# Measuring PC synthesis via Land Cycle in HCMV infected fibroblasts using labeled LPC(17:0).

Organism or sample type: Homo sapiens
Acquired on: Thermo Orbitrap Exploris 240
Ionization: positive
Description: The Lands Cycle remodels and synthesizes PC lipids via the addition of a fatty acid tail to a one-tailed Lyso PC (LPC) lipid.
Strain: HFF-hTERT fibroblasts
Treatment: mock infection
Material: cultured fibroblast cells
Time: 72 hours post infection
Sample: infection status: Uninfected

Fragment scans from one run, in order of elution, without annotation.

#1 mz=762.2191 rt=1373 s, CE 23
++++, over 60%	184.0735, 577.5159
+++, 25 to 60%	107.9669, 109.1341, 184.1036, 224.8435, 239.0954, 299.0619, 334.3338, 373.2430, 414.3001, 417.0312, 431.7629, 505.1046, 564.8499, 758.3052

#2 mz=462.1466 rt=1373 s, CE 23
++++, over 60%	137.8303, 421.8777, 438.1603

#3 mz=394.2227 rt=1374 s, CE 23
++++, over 60%	61.9183, 230.9864, 232.9648, 291.9002, 310.2121, 313.9570

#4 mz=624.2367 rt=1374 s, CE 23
++++, over 60%	88.9784, 334.2456, 350.1121, 392.4832

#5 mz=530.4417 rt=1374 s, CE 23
++++, over 60%	108.0792, 268.9837, 307.6748, 371.1916, 373.2344, 390.0771

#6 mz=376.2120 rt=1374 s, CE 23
++++, over 60%	239.9953, 246.0188, 376.2111
+++, 25 to 60%	114.9440, 261.8244, 269.2129

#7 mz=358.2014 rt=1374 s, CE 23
++++, over 60%	62.0223, 82.9675, 123.1022

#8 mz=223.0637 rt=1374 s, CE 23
++++, over 60%	223.0637
++, 5 to 25%	102.9704, 112.9376, 166.0907, 208.9040

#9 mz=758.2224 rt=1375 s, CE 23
++++, over 60%	299.0618
+++, 25 to 60%	281.0515, 355.0694, 359.0291, 415.0373, 429.0887, 503.1072
++, 5 to 25%	149.0455, 167.0555, 184.0732, 221.0847, 225.0433, 239.0943, 295.1036
+, up to 5%	79.9506, 88.9783, 259.8620, 324.6969, 338.7962, 341.0187, 369.1239, 430.2733

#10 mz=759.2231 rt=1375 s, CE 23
++++, over 60%	184.0733, 299.0616
+++, 25 to 60%	281.0511, 300.0623, 356.0701, 359.0269, 415.0361, 429.0887, 430.0883, 503.1050, 504.1091
++, 5 to 25%	167.0557, 221.0847, 222.0850, 239.0957, 282.0523, 295.1039, 341.0201, 355.0710, 360.0284, 416.0383, 759.2292

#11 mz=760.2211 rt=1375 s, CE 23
++++, over 60%	184.0733
++, 5 to 25%	299.0617, 301.0592, 357.0691, 359.0302, 431.0864, 505.1039
+, up to 5%	167.0559, 185.0770, 239.0953, 281.0522, 300.0640, 355.0707, 356.0715, 360.0301, 361.0258, 415.0374, 416.0377, 417.0347, 429.0875, 503.1079, 504.1074

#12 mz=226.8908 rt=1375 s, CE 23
++++, over 60%	226.8911
+++, 25 to 60%	176.7958, 177.8236

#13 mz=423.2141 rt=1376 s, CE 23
++++, over 60%	423.2141
++, 5 to 25%	57.8946, 82.0569, 95.0449, 104.0106, 117.1022, 202.0657, 270.7083, 281.3431, 304.3331, 341.8266

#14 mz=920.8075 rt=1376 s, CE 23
++++, over 60%	325.1130
+++, 25 to 60%	151.8240, 167.2158, 203.7896, 501.8560

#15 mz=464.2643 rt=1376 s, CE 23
++++, over 60%	52.9922, 63.0738, 125.8757, 315.2896, 383.9121

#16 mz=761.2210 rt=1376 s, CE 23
++++, over 60%	184.0733
++, 5 to 25%	239.0951, 299.0623, 300.0616, 301.0594, 357.0711, 431.0867, 432.0867, 506.1063
+, up to 5%	149.0458, 185.0767, 208.1065, 260.1956, 281.0514, 326.8561, 360.0286, 380.6551, 505.1087, 628.5806

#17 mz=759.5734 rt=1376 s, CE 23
++++, over 60%	299.0618, 300.0630, 504.1089
+++, 25 to 60%	184.0735, 281.0511, 355.0703, 356.0726, 359.0294, 360.0296, 415.0371, 416.0389, 429.0883, 430.0890, 503.1080
++, 5 to 25%	149.0450, 221.0847, 239.0955, 282.0520, 301.0610, 417.0344, 431.0872, 505.1062

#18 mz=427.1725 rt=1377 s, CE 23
++++, over 60%	427.1726
++, 5 to 25%	68.9095, 100.0861, 186.8839, 227.9774, 300.9698, 357.0014, 379.4016

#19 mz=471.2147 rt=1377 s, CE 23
++++, over 60%	471.2142
+++, 25 to 60%	52.0493, 69.0602, 98.8633
++, 5 to 25%	157.0185, 422.3278

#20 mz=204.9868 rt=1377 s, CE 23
++++, over 60%	204.9869
++, 5 to 25%	60.8939, 70.0133, 148.0480

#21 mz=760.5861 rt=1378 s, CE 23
++++, over 60%	184.0734
+++, 25 to 60%	299.0613, 431.0873, 505.1049
++, 5 to 25%	149.0450, 221.0842, 281.0525, 300.0622, 301.0609, 341.0177, 355.0695, 356.0704, 357.0686, 359.0292, 361.0269, 415.0369, 416.0386, 417.0353, 429.0894, 430.0909, 506.1015, 760.5829

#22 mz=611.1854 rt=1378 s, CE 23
++++, over 60%	202.0656, 356.0704, 357.0685, 358.0680
+++, 25 to 60%	132.8305, 133.1574, 201.0698

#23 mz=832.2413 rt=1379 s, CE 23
++++, over 60%	355.0697
+++, 25 to 60%	299.0604
++, 5 to 25%	108.0284, 116.0535, 149.0453, 221.0845, 239.0950, 242.2421, 281.0520, 319.1141, 345.1906, 352.3017, 359.0296, 415.0383, 429.0909, 443.4560, 503.1065

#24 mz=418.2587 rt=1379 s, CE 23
++++, over 60%	53.9401, 72.0076, 116.1302, 181.0894, 344.0872, 394.2430

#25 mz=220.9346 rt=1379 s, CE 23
++++, over 60%	90.9766
++, 5 to 25%	99.9658, 199.0523

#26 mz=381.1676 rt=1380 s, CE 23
++++, over 60%	381.1673
++, 5 to 25%	51.0138, 85.9151, 138.9299, 165.1017, 186.1313, 190.8077, 194.1133

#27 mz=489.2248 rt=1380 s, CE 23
++++, over 60%	489.2250
++, 5 to 25%	69.9118, 80.9268, 408.0430, 418.9969, 475.1871

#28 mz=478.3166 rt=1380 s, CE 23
++++, over 60%	97.9846, 220.9620, 249.2110, 260.9717, 274.7335, 290.0722, 387.0428, 394.7210, 466.7635

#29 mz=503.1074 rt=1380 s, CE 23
++++, over 60%	299.0614, 415.0375
+++, 25 to 60%	167.0556, 281.0511, 307.1582, 395.4246
++, 5 to 25%	55.9797, 112.0602, 119.0058, 336.1828

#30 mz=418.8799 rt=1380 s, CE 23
++++, over 60%	104.0090, 112.1330, 132.9419, 279.0996, 334.7775, 342.9592

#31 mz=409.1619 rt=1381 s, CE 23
++++, over 60%	318.7918, 409.1620
+++, 25 to 60%	72.9212, 88.0081, 112.9243, 113.1448, 121.8756, 159.8158, 241.2809, 247.2347, 397.1943

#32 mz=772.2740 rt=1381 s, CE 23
++++, over 60%	88.9783, 148.0407, 153.0497, 157.8526, 257.9648, 272.1060, 279.3479, 430.5156, 479.0214

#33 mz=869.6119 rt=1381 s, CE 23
++++, over 60%	708.5402
+++, 25 to 60%	214.9380, 378.8745, 389.2625, 462.2592, 527.1569, 540.1213, 634.7778, 671.3837, 869.6068

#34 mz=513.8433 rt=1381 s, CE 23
++++, over 60%	55.2323, 56.6590, 65.0013, 90.2762, 104.6396, 168.9374, 421.6482

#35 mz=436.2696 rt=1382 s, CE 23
++++, over 60%	130.0426, 187.9949, 234.0936, 327.3472

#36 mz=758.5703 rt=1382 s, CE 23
++++, over 60%	299.0619
+++, 25 to 60%	281.0506, 355.0703, 359.0283, 415.0368, 429.0885, 503.1075
++, 5 to 25%	149.0450, 167.0558, 184.0734, 221.0837, 225.0435, 239.0946, 295.1040, 300.0623, 341.0185, 356.0703, 369.1223, 416.0386, 430.0898, 504.1081
+, up to 5%	282.0532

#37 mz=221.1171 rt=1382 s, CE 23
++++, over 60%	221.1170
+++, 25 to 60%	90.9767
++, 5 to 25%	114.9232, 116.0415, 116.9593

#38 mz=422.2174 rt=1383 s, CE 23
++++, over 60%	71.0942, 97.8875, 112.0982, 233.0612

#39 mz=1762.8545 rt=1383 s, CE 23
++++, over 60%	339.8635, 426.3967, 469.2046, 485.3661, 610.0437, 789.9672, 860.4695, 1141.1997, 1175.5437, 1325.0076

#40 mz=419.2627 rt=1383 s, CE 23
++++, over 60%	73.9971, 139.1424, 164.0840, 227.1459, 385.2876, 408.4539

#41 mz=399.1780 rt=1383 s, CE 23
++++, over 60%	399.1778
+, up to 5%	110.9262, 135.8505, 148.1261, 213.1161, 325.0437

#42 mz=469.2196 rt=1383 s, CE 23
++++, over 60%	469.2202
+++, 25 to 60%	51.9276, 75.8871, 108.9785, 110.0619, 214.1821

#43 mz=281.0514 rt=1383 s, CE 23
++++, over 60%	281.0511
+++, 25 to 60%	219.7583, 245.8357

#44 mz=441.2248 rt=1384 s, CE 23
++++, over 60%	441.2242
+, up to 5%	52.9174, 142.1349, 216.9737, 222.9126, 321.1861, 372.4214

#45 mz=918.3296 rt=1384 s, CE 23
++++, over 60%	220.1615, 325.1152, 355.7006, 458.3823, 534.3638

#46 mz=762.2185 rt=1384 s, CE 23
++++, over 60%	184.0734, 577.5170
+++, 25 to 60%	104.8821, 357.2929

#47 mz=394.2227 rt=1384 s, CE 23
++++, over 60%	87.0403, 106.9096, 235.1599, 252.0504

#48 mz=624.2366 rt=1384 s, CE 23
++++, over 60%	78.6332, 81.2555, 88.9783, 91.6090, 99.3764, 120.6817, 123.1327, 140.2333, 575.7394

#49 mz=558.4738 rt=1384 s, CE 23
++++, over 60%	80.9478, 202.0656, 353.8789
+++, 25 to 60%	477.7166, 524.5574

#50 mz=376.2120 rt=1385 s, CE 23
++++, over 60%	56.0449, 104.0026, 131.8382, 217.2395, 221.2810

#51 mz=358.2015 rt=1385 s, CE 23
++++, over 60%	116.0715, 196.2137, 202.0658, 240.2066
+++, 25 to 60%	53.9989, 156.8803, 206.0850, 281.1902

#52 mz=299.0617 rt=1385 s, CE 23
++++, over 60%	68.8897, 132.8729, 194.1560, 250.2918

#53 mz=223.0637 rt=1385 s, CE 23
++++, over 60%	223.0635
++, 5 to 25%	53.3585, 53.4235, 81.3956, 85.2745, 85.5143, 106.5971, 107.2192, 151.7821, 162.5484, 174.6093, 216.6768

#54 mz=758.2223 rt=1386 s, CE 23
++++, over 60%	299.0618, 429.0880
+++, 25 to 60%	184.0733, 281.0503, 355.0700, 359.0279, 415.0359, 503.1064
++, 5 to 25%	149.0451, 167.0557, 221.0847, 225.0432, 239.0938, 295.1047, 341.0183, 474.9994, 563.0729, 758.2232
+, up to 5%	180.9626, 273.9285, 605.7227, 649.2926

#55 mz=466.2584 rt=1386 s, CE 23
++++, over 60%	138.0338, 163.2094, 171.0653, 204.9707, 334.8627

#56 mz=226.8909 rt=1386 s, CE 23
++++, over 60%	226.8910
+++, 25 to 60%	68.9608, 224.2172

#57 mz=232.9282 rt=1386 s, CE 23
++++, over 60%	88.9776

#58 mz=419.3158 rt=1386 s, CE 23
++++, over 60%	86.8756, 218.1941, 282.9063, 309.1219

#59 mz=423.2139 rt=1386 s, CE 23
++++, over 60%	423.2145
++, 5 to 25%	191.9816, 244.9726, 278.0319, 309.7562

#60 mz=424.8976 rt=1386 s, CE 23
++++, over 60%	203.0851
++, 5 to 25%	103.8777, 149.9929, 255.9287, 300.9856

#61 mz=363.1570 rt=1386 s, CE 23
++++, over 60%	363.1564
+++, 25 to 60%	233.0541
++, 5 to 25%	55.9116, 164.9212, 320.3837

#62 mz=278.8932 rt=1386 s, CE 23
++++, over 60%	56.0062, 79.8744, 86.0310, 86.0820, 142.1667, 158.8077

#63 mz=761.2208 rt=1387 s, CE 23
++++, over 60%	184.0732
+++, 25 to 60%	299.0622, 301.0602
++, 5 to 25%	155.1979, 239.0956, 264.8907, 300.0625, 305.7049, 356.0712, 357.0702, 402.0054, 429.0893, 430.0918, 504.1079, 506.1053
